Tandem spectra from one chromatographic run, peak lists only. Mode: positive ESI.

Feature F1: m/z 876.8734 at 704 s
577.517 : 1.000 | 605.621 : 0.712 | 603.531 : 0.615 | 533.529 : 0.215 | 577.590 : 0.132 | 547.543 : 0.097 | 575.502 : 0.088 | 576.506 : 0.085 | 603.604 : 0.072 | 589.590 : 0.069 | 591.609 : 0.069 | 579.527 : 0.067 | 561.560 : 0.066 | 859.776 : 0.048 | 602.524 : 0.046 | 859.877 : 0.041 | 605.544 : 0.040 | 578.519 : 0.038 | 519.511 : 0.024 | 617.613 : 0.023 | 604.539 : 0.021 | 535.545 : 0.021

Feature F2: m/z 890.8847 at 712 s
890.891 : 1.000 | 619.639 : 0.212 | 591.609 : 0.174 | 561.561 : 0.091 | 547.545 : 0.088 | 617.622 : 0.071 | 605.622 : 0.048 | 603.608 : 0.041 | 533.527 : 0.039 | 575.576 : 0.033 | 873.873 : 0.030 | 535.545 : 0.019 | 563.576 : 0.018 | 589.590 : 0.016 | 631.641 : 0.016 | 549.562 : 0.013 | 591.535 : 0.011 | 832.582 : 0.008 | 577.590 : 0.007 | 633.655 : 0.007 | 603.537 : 0.006 | 519.514 : 0.006

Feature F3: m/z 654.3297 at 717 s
637.307 : 1.000 | 581.225 : 0.331 | 637.339 : 0.308 | 619.390 : 0.228 | 594.188 : 0.223 | 535.365 : 0.212 | 262.984 : 0.049

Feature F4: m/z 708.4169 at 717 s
708.413 : 1.000 | 430.238 : 0.131 | 429.249 : 0.124 | 88.114 : 0.056 | 593.554 : 0.046 | 691.494 : 0.037 | 184.073 : 0.034 | 186.084 : 0.026 | 691.526 : 0.025 | 673.407 : 0.025 | 648.286 : 0.024 | 133.084 : 0.011 | 409.330 : 0.010

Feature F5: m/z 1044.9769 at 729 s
1044.990 : 1.000 | 745.708 : 0.110 | 575.503 : 0.104 | 771.721 : 0.078 | 773.740 : 0.071 | 747.726 : 0.062 | 603.533 : 0.027 | 521.460 : 0.009 | 1027.970 : 0.008 | 799.754 : 0.008 | 549.487 : 0.007 | 547.469 : 0.006 | 743.687 : 0.006

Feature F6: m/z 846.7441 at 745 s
846.752 : 1.000 | 575.504 : 0.244 | 573.487 : 0.139 | 549.487 : 0.126 | 547.472 : 0.104 | 601.520 : 0.046 | 829.730 : 0.032 | 788.617 : 0.012 | 661.614 : 0.010 | 263.237 : 0.007 | 744.621 : 0.007 | 786.675 : 0.007 | 574.491 : 0.005 | 829.892 : 0.005

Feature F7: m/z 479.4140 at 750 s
88.113 : 1.000 | 89.116 : 0.236

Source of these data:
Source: Mus musculus
Study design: Tibialis anterior muscle from wild type mice and mdx/mTR mice, a model of muscular dystrophy, was profiled by metabolomics and shotgun lipidomics. The two genotype groups (6 mice each) are compared.
This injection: material: tibialis anterior skeletal muscle; genotype: mdx/mTR mutant; health: muscular dystrophy model; method: positive mode
Dataset: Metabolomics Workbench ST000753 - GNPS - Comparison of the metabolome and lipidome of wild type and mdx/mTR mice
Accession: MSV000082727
